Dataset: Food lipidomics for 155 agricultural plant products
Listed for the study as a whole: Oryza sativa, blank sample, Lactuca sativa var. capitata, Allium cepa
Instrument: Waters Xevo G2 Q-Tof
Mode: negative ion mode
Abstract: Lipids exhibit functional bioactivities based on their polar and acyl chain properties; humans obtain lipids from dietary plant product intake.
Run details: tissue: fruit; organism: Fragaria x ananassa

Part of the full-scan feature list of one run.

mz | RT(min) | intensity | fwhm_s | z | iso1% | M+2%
199.801 | 0.17 | 1.8e2 | 3 | - | - | -
261.887 | 0.17 | 2.2e2 | 2 | - | - | -
100.932 | 0.18 | 3.2e2 | 2 | - | - | -
141.864 | 0.18 | 2.3e2 | 1 | - | - | -
220.846 | 0.18 | 1.6e2 | 3 | - | - | -
119.024 | 0.19 | 2.7e2 | 1 | - | - | -
130.037 | 0.19 | 2.1e2 | 2 | - | - | -
168.887 | 0.19 | 1.8e2 | 2 | - | - | -
257.818 | 0.19 | 3.8e2 | 3 | - | - | -
303.945 | 0.20 | 1.5e2 | 2 | - | - | -
134.859 | 0.20 | 1.9e2 | 2 | - | - | -
142.882 | 0.20 | 1.7e2 | 3 | - | - | -
223.834 | 0.20 | 1.1e2 | 3 | - | - | -
297.870 | 0.21 | 2.2e2 | 2 | - | - | -
206.975 | 0.21 | 1.9e2 | 1 | - | - | -
107.024 | 0.21 | 1.9e2 | 4 | - | - | -
174.960 | 0.21 | 1.1e2 | 2 | - | - | -
503.163 | 0.24 | 5.0e2 | 7 | - | - | -
170.044 | 0.31 | 3.1e2 | 7 | - | - | -
848.201 | 0.31 | 2.6e2 | 7 | - | - | -
252.056 | 0.31 | 2.4e2 | 7 | - | - | -
269.046 | 0.31 | 2.4e2 | 8 | - | - | -
493.226 | 0.34 | 5.0e2 | 5 | - | - | -
115.040 | 0.34 | 3.9e2 | 4 | - | - | -
727.156 | 0.34 | 3.0e2 | 5 | - | - | -
188.048 | 0.34 | 2.0e2 | 10 | - | - | -
142.885 | 0.34 | 1.8e2 | 8 | - | - | -
153.089 | 0.35 | 5.0e2 | 6 | - | - | -
176.065 | 0.35 | 3.5e2 | 4 | - | - | -
711.398 | 0.36 | 3.6e2 | 6 | - | - | -
320.721 | 0.36 | 2.5e2 | 5 | - | - | -
448.067 | 0.38 | 3.5e2 | 5 | - | - | -
232.941 | 0.38 | 1.0e2 | 5 | - | - | -
135.022 | 0.39 | 3.8e2 | 5 | - | - | -
102.948 | 0.41 | 3.9e2 | 2 | - | - | -
111.006 | 0.41 | 2.3e2 | 3 | - | - | -
136.051 | 0.41 | 1.1e2 | 4 | - | - | -
696.858 | 0.42 | 1.8e2 | 4 | - | - | -
130.038 | 0.42 | 1.2e2 | 5 | - | - | -
320.961 | 0.43 | 4.0e2 | 5 | - | - | -
142.880 | 0.43 | 1.1e2 | 3 | - | - | -
308.995 | 0.47 | 3.0e2 | 4 | - | - | -
227.936 | 0.47 | 2.2e2 | 3 | - | - | -
111.011 | 0.47 | 1.7e2 | 3 | - | - | -
344.985 | 0.47 | 1.2e2 | 5 | - | - | -
135.016 | 0.48 | 3.6e2 | 4 | - | - | -
477.062 | 0.48 | 2.5e2 | 3 | - | - | -
322.712 | 0.48 | 3.3e2 | 4 | - | - | -
147.029 | 0.48 | 2.8e2 | 3 | - | - | -
322.953 | 0.48 | 2.3e2 | 7 | - | - | -
342.931 | 0.50 | 2.1e2 | 6 | - | - | -
503.338 | 0.50 | 1.5e2 | 3 | - | - | -
111.008 | 0.52 | 3.6e2 | 3 | - | - | -
274.025 | 0.52 | 3.6e2 | 8 | - | - | -
109.039 | 0.52 | 3.2e2 | 3 | - | - | -
300.999 | 0.53 | 3.5e2 | 9 | - | - | -
227.933 | 0.54 | 3.1e2 | 3 | - | - | -
135.020 | 0.55 | 2.2e2 | 7 | - | - | -
329.954 | 0.57 | 1.2e2 | 7 | - | - | -
111.010 | 0.57 | 1.2e2 | 5 | - | - | -
322.710 | 0.58 | 4.2e2 | 7 | - | - | -
374.867 | 0.58 | 1.7e2 | 7 | - | - | -
187.941 | 0.58 | 1.3e2 | 5 | - | - | -
155.950 | 0.60 | 1.9e2 | 4 | - | - | -
508.893 | 0.60 | 1.2e2 | 5 | - | - | -
226.954 | 0.61 | 3.4e2 | 5 | - | - | -
227.939 | 0.61 | 2.1e2 | 3 | - | - | -
116.025 | 0.62 | 1.3e2 | 4 | - | - | -
290.992 | 0.64 | 4.6e2 | 6 | - | - | -
199.939 | 0.64 | 2.0e2 | 8 | - | - | -
137.010 | 0.64 | 1.5e2 | 8 | - | - | -
274.023 | 0.65 | 2.2e2 | 3 | - | - | -
182.970 | 0.65 | 1.9e2 | 3 | - | - | -
183.946 | 0.65 | 1.8e2 | 6 | - | - | -
447.055 | 0.66 | 2.6e2 | 7 | - | - | -
116.011 | 0.67 | 1.7e2 | 4 | - | - | -
516.288 | 0.69 | 1.3e2 | 3 | - | - | -
304.994 | 0.69 | 1.3e2 | 3 | - | - | -
100.934 | 0.70 | 1.7e2 | 5 | - | - | -
300.994 | 0.70 | 1.3e2 | 3 | - | - | -
227.937 | 0.71 | 3.6e2 | 2 | - | - | -
293.169 | 0.71 | 2.2e2 | 6 | - | - | -
342.940 | 0.71 | 2.6e2 | 8 | - | - | -
374.878 | 0.71 | 1.9e2 | 2 | - | - | -
135.019 | 0.72 | 3.2e2 | 4 | - | - | -
175.063 | 0.72 | 2.7e2 | 3 | - | - | -
137.034 | 0.72 | 2.4e2 | 2 | - | - | -
142.880 | 0.72 | 2.3e2 | 3 | - | - | -
191.022 | 0.73 | 3.0e2 | 6 | - | - | -
324.712 | 0.73 | 1.2e2 | 3 | - | - | -
107.027 | 0.74 | 1.4e2 | 4 | - | - | -
293.176 | 0.74 | 2.9e2 | 4 | - | - | -
157.049 | 0.75 | 2.6e2 | 3 | - | - | -
260.935 | 0.75 | 2.9e2 | 3 | - | - | -
348.999 | 0.75 | 1.6e2 | 2 | - | - | -
142.883 | 0.76 | 1.4e2 | 5 | - | - | -
324.707 | 0.77 | 2.8e2 | 3 | - | - | -
144.885 | 0.77 | 1.6e2 | 3 | - | - | -
221.904 | 0.78 | 3.3e2 | 3 | - | - | -
329.882 | 0.80 | 1.5e2 | 4 | - | - | -
122.033 | 0.80 | 1.2e2 | 4 | - | - | -
215.933 | 0.81 | 2.0e2 | 3 | - | - | -
322.718 | 0.82 | 3.8e2 | 12 | - | - | -
129.019 | 0.82 | 1.9e2 | 2 | - | - | -
144.881 | 0.82 | 1.8e2 | 4 | - | - | -
191.018 | 0.82 | 5.0e2 | 2 | - | - | -
332.944 | 0.82 | 4.5e2 | 3 | - | - | -
100.933 | 0.82 | 3.1e2 | 2 | - | - | -
116.025 | 0.82 | 1.3e2 | 3 | - | - | -
130.039 | 0.82 | 1.3e2 | 2 | - | - | -
320.954 | 0.83 | 4.1e2 | 4 | - | - | -
109.037 | 0.83 | 2.0e2 | 2 | - | - | -
134.033 | 0.83 | 1.7e2 | 3 | - | - | -
109.046 | 0.83 | 1.3e2 | 5 | - | - | -
291.001 | 0.84 | 3.7e2 | 4 | - | - | -
322.712 | 0.85 | 4.4e2 | 5 | - | - | -
319.951 | 0.85 | 1.4e2 | 3 | - | - | -
320.713 | 0.86 | 2.9e2 | 4 | - | - | -
182.841 | 0.86 | 1.5e2 | 4 | - | - | -
173.010 | 0.87 | 1.8e2 | 3 | - | - | -
177.911 | 0.88 | 3.0e2 | 2 | - | - | -
191.023 | 0.89 | 4.3e2 | 3 | - | - | -
146.035 | 0.89 | 1.5e2 | 2 | - | - | -
135.014 | 0.89 | 1.6e2 | 2 | - | - | -
333.948 | 0.89 | 2.0e2 | 3 | - | - | -
142.040 | 0.89 | 8.7e1 | 2 | - | - | -
225.959 | 0.91 | 3.2e2 | 2 | - | - | -
222.907 | 0.91 | 2.3e2 | 6 | - | - | -
275.018 | 0.92 | 2.1e2 | 4 | - | - | -
232.938 | 0.92 | 1.4e2 | 2 | - | - | -
99.922 | 0.92 | 1.1e2 | 1 | - | - | -
142.878 | 0.92 | 2.1e2 | 5 | - | - | -
489.355 | 0.92 | 2.5e2 | 2 | - | - | -
155.948 | 0.92 | 2.5e2 | 2 | - | - | -
134.017 | 0.93 | 3.7e2 | 4 | - | - | -
137.009 | 0.93 | 1.5e2 | 4 | - | - | -
158.977 | 0.93 | 1.2e2 | 2 | - | - | -
134.012 | 0.93 | 2.2e2 | 4 | - | - | -
297.941 | 0.93 | 1.1e2 | 2 | - | - | -
373.864 | 0.94 | 2.2e2 | 1 | - | - | -
322.713 | 0.94 | 4.2e2 | 2 | - | - | -
488.349 | 0.95 | 4.6e2 | 3 | - | - | -
227.937 | 0.95 | 1.5e2 | 2 | - | - | -
107.024 | 0.95 | 1.1e2 | 1 | - | - | -
116.008 | 0.95 | 1.0e2 | 3 | - | - | -
100.932 | 0.96 | 3.4e2 | 4 | - | - | -
175.062 | 0.96 | 1.5e2 | 2 | - | - | -
320.714 | 0.96 | 3.7e2 | 3 | - | - | -
135.017 | 0.97 | 2.4e2 | 3 | - | - | -
109.039 | 0.97 | 4.6e2 | 7 | - | - | -
111.007 | 0.97 | 2.2e2 | 2 | - | - | -
222.913 | 0.97 | 2.0e2 | 2 | - | - | -
134.035 | 0.97 | 3.2e2 | 1 | - | - | -
121.037 | 0.98 | 2.6e2 | 2 | - | - | -
147.029 | 0.98 | 1.1e2 | 3 | - | - | -
222.907 | 0.99 | 2.7e2 | 2 | - | - | -
320.958 | 1.00 | 3.3e2 | 4 | - | - | -
324.713 | 1.00 | 1.9e2 | 4 | - | - | -
137.010 | 1.00 | 1.7e2 | 1 | - | - | -
322.713 | 1.02 | 4.8e2 | 4 | - | - | -
191.017 | 1.02 | 4.7e2 | 4 | - | - | -
106.040 | 1.03 | 1.8e2 | 4 | - | - | -
169.876 | 1.04 | 1.1e2 | 2 | - | - | -
107.025 | 1.04 | 2.7e2 | 2 | - | - | -
289.016 | 1.04 | 2.6e2 | 2 | - | - | -
182.833 | 1.04 | 1.6e2 | 2 | - | - | -
348.999 | 1.05 | 1.3e2 | 2 | - | - | -
223.899 | 1.05 | 2.4e2 | 3 | - | - | -
133.919 | 1.05 | 1.8e2 | 1 | - | - | -
158.978 | 1.05 | 1.6e2 | 1 | - | - | -
222.910 | 1.06 | 1.9e2 | 2 | - | - | -
134.036 | 1.06 | 1.6e2 | 3 | - | - | -
221.897 | 1.06 | 2.9e2 | 2 | - | - | -
135.020 | 1.07 | 2.9e2 | 1 | - | - | -
144.881 | 1.07 | 2.8e2 | 1 | - | - | -
116.008 | 1.07 | 1.1e2 | 4 | - | - | -
291.001 | 1.08 | 2.8e2 | 2 | - | - | -
138.014 | 1.08 | 9.3e1 | 2 | - | - | -
191.016 | 1.08 | 4.1e2 | 4 | - | - | -
181.966 | 1.08 | 3.5e2 | 4 | - | - | -
219.839 | 1.08 | 1.1e2 | 2 | - | - | -
332.944 | 1.09 | 3.6e2 | 2 | - | - | -
297.937 | 1.09 | 2.8e2 | 2 | - | - | -
320.716 | 1.10 | 2.9e2 | 3 | - | - | -
134.021 | 1.10 | 2.8e2 | 2 | - | - | -
134.012 | 1.11 | 2.1e2 | 5 | - | - | -
373.869 | 1.11 | 8.6e1 | 2 | - | - | -
142.882 | 1.12 | 2.1e2 | 2 | - | - | -
277.185 | 1.12 | 2.0e2 | 3 | - | - | -
135.017 | 1.12 | 1.5e2 | 3 | - | - | -
332.951 | 1.13 | 2.9e2 | 3 | - | - | -
187.937 | 1.13 | 2.2e2 | 3 | - | - | -
222.907 | 1.13 | 4.5e2 | 2 | - | - | -
107.024 | 1.13 | 1.7e2 | 1 | - | - | -
289.017 | 1.13 | 1.4e2 | 2 | - | - | -
100.934 | 1.14 | 4.4e2 | 1 | - | - | -
374.871 | 1.15 | 2.0e2 | 3 | - | - | -
111.008 | 1.16 | 1.8e2 | 5 | - | - | -
136.047 | 1.16 | 1.6e2 | 2 | - | - | -
348.997 | 1.16 | 1.4e2 | 3 | - | - | -
137.012 | 1.17 | 2.1e2 | 4 | - | - | -
225.957 | 1.18 | 4.1e2 | 4 | - | - | -
141.024 | 1.18 | 1.1e2 | 4 | - | - | -
177.909 | 1.18 | 4.1e2 | 2 | - | - | -
318.720 | 1.18 | 2.0e2 | 3 | - | - | -
221.899 | 1.19 | 3.8e2 | 4 | - | - | -
134.039 | 1.19 | 1.3e2 | 4 | - | - | -
181.966 | 1.19 | 8.6e1 | 1 | - | - | -
320.954 | 1.19 | 4.1e2 | 3 | - | - | -
142.884 | 1.19 | 4.0e2 | 2 | - | - | -
123.054 | 1.19 | 1.3e2 | 3 | - | - | -
109.039 | 1.19 | 2.9e2 | 6 | - | - | -
182.841 | 1.19 | 1.0e2 | 1 | - | - | -
486.328 | 1.20 | 3.0e2 | 2 | - | - | -
169.877 | 1.20 | 1.0e2 | 1 | - | - | -
121.038 | 1.21 | 1.7e2 | 2 | - | - | -
177.912 | 1.22 | 3.1e2 | 2 | - | - | -
144.872 | 1.22 | 2.0e2 | 3 | - | - | -
135.017 | 1.22 | 1.3e2 | 3 | - | - | -
144.921 | 1.22 | 9.7e1 | 2 | - | - | -
167.033 | 1.22 | 1.0e2 | 2 | - | - | -
142.878 | 1.23 | 4.0e2 | 2 | - | - | -
191.024 | 1.24 | 4.1e2 | 2 | - | - | -
222.905 | 1.24 | 2.5e2 | 2 | - | - | -
134.019 | 1.24 | 2.2e2 | 4 | - | - | -
144.880 | 1.24 | 2.6e2 | 2 | - | - | -
324.709 | 1.25 | 2.6e2 | 5 | - | - | -
215.935 | 1.25 | 3.0e2 | 1 | - | - | -
106.040 | 1.25 | 2.2e2 | 1 | - | - | -
318.723 | 1.25 | 1.2e2 | 2 | - | - | -
182.839 | 1.26 | 1.3e2 | 1 | - | - | -
181.967 | 1.26 | 3.2e2 | 2 | - | - | -
142.880 | 1.27 | 1.9e2 | 4 | - | - | -
326.709 | 1.27 | 1.2e2 | 2 | - | - | -
223.899 | 1.27 | 3.3e2 | 2 | - | - | -
311.169 | 1.28 | 1.8e2 | 2 | - | - | -
162.837 | 1.28 | 1.7e2 | 2 | - | - | -
119.024 | 1.30 | 2.1e2 | 1 | - | - | -
348.998 | 1.30 | 1.3e2 | 2 | - | - | -
255.822 | 1.30 | 1.3e2 | 3 | - | - | -
191.019 | 1.31 | 3.5e2 | 4 | - | - | -
318.718 | 1.31 | 2.2e2 | 3 | - | - | -
134.015 | 1.32 | 2.1e2 | 2 | - | - | -
135.017 | 1.32 | 1.5e2 | 4 | - | - | -
116.009 | 1.32 | 1.5e2 | 3 | - | - | -
290.999 | 1.32 | 9.8e1 | 4 | - | - | -
219.843 | 1.32 | 2.4e2 | 2 | - | - | -
144.881 | 1.32 | 2.2e2 | 2 | - | - | -
137.008 | 1.32 | 1.4e2 | 3 | - | - | -
290.985 | 1.32 | 1.0e2 | 3 | - | - | -
222.907 | 1.33 | 3.0e2 | 1 | - | - | -
179.911 | 1.33 | 8.8e1 | 2 | - | - | -
224.906 | 1.34 | 1.8e2 | 1 | - | - | -
221.897 | 1.34 | 3.6e2 | 2 | - | - | -
191.016 | 1.35 | 3.3e2 | 2 | - | - | -
320.712 | 1.35 | 3.0e2 | 6 | - | - | -
134.019 | 1.35 | 2.6e2 | 2 | - | - | -
111.009 | 1.35 | 1.7e2 | 2 | - | - | -
474.260 | 1.36 | 2.2e2 | 1 | - | - | -
215.931 | 1.37 | 2.2e2 | 2 | - | - | -
299.202 | 1.38 | 2.0e2 | 2 | - | - | -
219.847 | 1.39 | 2.5e2 | 6 | - | - | -
107.023 | 1.39 | 1.4e2 | 2 | - | - | -
120.057 | 1.39 | 1.1e2 | 2 | - | - | -
221.844 | 1.40 | 2.0e2 | 4 | - | - | -
215.938 | 1.40 | 8.7e1 | 1 | - | - | -
130.042 | 1.40 | 2.7e2 | 3 | - | - | -
145.050 | 1.40 | 9.3e1 | 1 | - | - | -
322.715 | 1.40 | 4.8e2 | 2 | - | - | -
121.043 | 1.41 | 2.2e2 | 2 | - | - | -
562.318 | 1.41 | 1.9e2 | 3 | - | - | -
222.909 | 1.42 | 3.1e2 | 4 | - | - | -
223.900 | 1.42 | 2.0e2 | 2 | - | - | -
215.935 | 1.42 | 1.1e2 | 1 | - | - | -
563.310 | 1.42 | 1.1e2 | 2 | - | - | -
123.057 | 1.42 | 1.8e2 | 4 | - | - | -
127.958 | 1.42 | 1.7e2 | 2 | - | - | -
161.040 | 1.43 | 1.4e2 | 2 | - | - | -
191.014 | 1.44 | 1.3e2 | 2 | - | - | -
136.050 | 1.44 | 3.5e2 | 2 | - | - | -
324.710 | 1.44 | 2.9e2 | 1 | - | - | -
158.976 | 1.45 | 2.1e2 | 4 | - | - | -
142.885 | 1.45 | 1.8e2 | 4 | - | - | -
134.034 | 1.45 | 1.7e2 | 3 | - | - | -
290.996 | 1.47 | 3.7e2 | 2 | - | - | -
134.018 | 1.47 | 2.1e2 | 4 | - | - | -
225.957 | 1.47 | 2.7e2 | 3 | - | - | -
219.842 | 1.47 | 2.4e2 | 3 | - | - | -
177.910 | 1.48 | 3.0e2 | 3 | - | - | -
107.025 | 1.48 | 2.5e2 | 1 | - | - | -
173.008 | 1.48 | 1.5e2 | 2 | - | - | -
181.968 | 1.48 | 2.2e2 | 2 | - | - | -
191.020 | 1.48 | 3.9e2 | 3 | - | - | -
133.925 | 1.48 | 1.7e2 | 2 | - | - | -
332.946 | 1.49 | 3.3e2 | 1 | - | - | -
111.008 | 1.49 | 1.5e2 | 3 | - | - | -
215.934 | 1.50 | 1.1e2 | 2 | - | - | -
100.929 | 1.50 | 2.5e2 | 3 | - | - | -
182.836 | 1.50 | 1.8e2 | 5 | - | - | -
187.940 | 1.50 | 1.2e2 | 1 | - | - | -
195.814 | 1.51 | 1.7e2 | 2 | - | - | -
121.039 | 1.51 | 1.4e2 | 4 | - | - | -
177.914 | 1.52 | 3.8e2 | 2 | - | - | -
318.721 | 1.52 | 2.0e2 | 3 | - | - | -
221.905 | 1.53 | 5.0e2 | 3 | - | - | -
322.953 | 1.53 | 2.4e2 | 1 | - | - | -
142.882 | 1.54 | 2.2e2 | 2 | - | - | -
221.841 | 1.54 | 1.8e2 | 2 | - | - | -
223.899 | 1.54 | 2.9e2 | 3 | - | - | -
123.058 | 1.55 | 1.6e2 | 4 | - | - | -
107.024 | 1.55 | 1.4e2 | 1 | - | - | -
325.184 | 1.56 | 2.2e2 | 3 | - | - | -
215.938 | 1.56 | 1.8e2 | 1 | - | - | -
133.922 | 1.56 | 1.4e2 | 3 | - | - | -
195.812 | 1.57 | 3.3e2 | 2 | - | - | -
124.048 | 1.57 | 1.1e2 | 1 | - | - | -
322.715 | 1.57 | 3.9e2 | 3 | - | - | -
144.878 | 1.58 | 2.1e2 | 7 | - | - | -
122.035 | 1.59 | 1.2e2 | 2 | - | - | -
133.925 | 1.59 | 1.1e2 | 2 | - | - | -
134.015 | 1.59 | 3.4e2 | 1 | - | - | -
259.881 | 1.59 | 1.4e2 | 2 | - | - | -
197.806 | 1.59 | 2.9e2 | 4 | - | - | -
121.039 | 1.59 | 1.7e2 | 2 | - | - | -
182.840 | 1.59 | 8.9e1 | 2 | - | - | -
136.051 | 1.60 | 1.9e2 | 3 | - | - | -
101.932 | 1.60 | 1.7e2 | 3 | - | - | -
215.937 | 1.61 | 2.0e2 | 3 | - | - | -
222.903 | 1.61 | 1.4e2 | 2 | - | - | -
107.022 | 1.62 | 1.4e2 | 2 | - | - | -
177.913 | 1.62 | 4.3e2 | 1 | - | - | -
471.345 | 1.62 | 1.7e2 | 3 | - | - | -
257.882 | 1.62 | 4.4e2 | 2 | - | - | -
109.037 | 1.63 | 3.3e2 | 2 | - | - | -
144.883 | 1.63 | 2.7e2 | 3 | - | - | -
289.017 | 1.64 | 4.1e2 | 2 | - | - | -
324.711 | 1.64 | 3.1e2 | 2 | - | - | -
182.838 | 1.64 | 1.4e2 | 2 | - | - | -
320.714 | 1.64 | 4.3e2 | 7 | - | - | -
144.925 | 1.64 | 1.5e2 | 2 | - | - | -
257.818 | 1.65 | 1.9e2 | 3 | - | - | -
100.930 | 1.66 | 3.4e2 | 3 | - | - | -
144.880 | 1.66 | 2.2e2 | 1 | - | - | -
195.812 | 1.66 | 1.8e2 | 2 | - | - | -
320.722 | 1.67 | 4.1e2 | 2 | - | - | -
322.714 | 1.67 | 3.8e2 | 2 | - | - | -
109.041 | 1.67 | 3.8e2 | 2 | - | - | -
121.036 | 1.67 | 1.2e2 | 3 | - | - | -
191.018 | 1.67 | 2.7e2 | 1 | - | - | -
121.040 | 1.68 | 2.2e2 | 2 | - | - | -
99.929 | 1.68 | 1.6e2 | 2 | - | - | -
221.901 | 1.68 | 4.5e2 | 6 | - | - | -
197.808 | 1.69 | 3.2e2 | 3 | - | - | -
224.908 | 1.69 | 1.0e2 | 2 | - | - | -
318.720 | 1.70 | 2.1e2 | 3 | - | - | -
134.015 | 1.70 | 1.4e2 | 4 | - | - | -
477.282 | 1.70 | 1.6e2 | 3 | - | - | -
148.051 | 1.70 | 1.2e2 | 1 | - | - | -
222.911 | 1.70 | 1.2e2 | 2 | - | - | -
299.199 | 1.70 | 9.5e1 | 2 | - | - | -
564.326 | 1.71 | 4.6e2 | 3 | 1 | 49 | -
219.851 | 1.71 | 2.8e2 | 2 | - | - | -
144.879 | 1.72 | 4.0e2 | 4 | - | - | -
111.006 | 1.72 | 3.5e2 | 1 | - | - | -
181.972 | 1.72 | 9.5e1 | 1 | - | - | -
121.041 | 1.72 | 1.6e2 | 2 | - | - | -
162.839 | 1.72 | 1.6e2 | 2 | - | - | -
564.335 | 1.73 | 5.0e2 | 4 | - | - | -
504.308 | 1.73 | 9.3e1 | 3 | - | - | -
472.348 | 1.74 | 2.9e2 | 4 | - | - | -
197.808 | 1.74 | 2.1e2 | 2 | - | - | -
324.715 | 1.74 | 2.4e2 | 3 | - | - | -
199.803 | 1.75 | 8.5e1 | 2 | - | - | -
137.008 | 1.76 | 1.6e2 | 3 | - | - | -
133.924 | 1.76 | 1.8e2 | 4 | - | - | -
191.016 | 1.77 | 4.3e2 | 2 | - | - | -
222.909 | 1.77 | 1.9e2 | 2 | - | - | -
221.844 | 1.78 | 2.5e2 | 1 | - | - | -
111.004 | 1.78 | 1.7e2 | 2 | - | - | -
127.956 | 1.78 | 9.0e1 | 2 | - | - | -
102.947 | 1.79 | 1.0e2 | 2 | - | - | -
185.050 | 1.79 | 9.4e1 | 2 | - | - | -
339.201 | 1.80 | 2.8e2 | 3 | - | - | -
182.842 | 1.80 | 2.0e2 | 1 | - | - | -
107.024 | 1.80 | 1.6e2 | 4 | - | - | -
219.845 | 1.80 | 4.1e2 | 6 | - | - | -
134.015 | 1.80 | 2.5e2 | 2 | - | - | -
123.057 | 1.80 | 1.1e2 | 3 | - | - | -
197.806 | 1.81 | 2.1e2 | 4 | - | - | -
322.720 | 1.81 | 1.9e2 | 3 | - | - | -
261.892 | 1.82 | 2.6e2 | 3 | - | - | -
641.289 | 1.82 | 1.3e2 | 3 | - | - | -
121.040 | 1.83 | 1.8e2 | 2 | - | - | -
99.921 | 1.84 | 3.4e2 | 2 | - | - | -
142.882 | 1.84 | 2.9e2 | 2 | - | - | -
331.947 | 1.84 | 4.9e2 | 3 | - | - | -
322.711 | 1.85 | 3.5e2 | 1 | - | - | -
195.813 | 1.85 | 3.1e2 | 2 | - | - | -
145.055 | 1.85 | 1.5e2 | 1 | - | - | -
158.975 | 1.86 | 3.7e2 | 2 | 1 | 15 | -
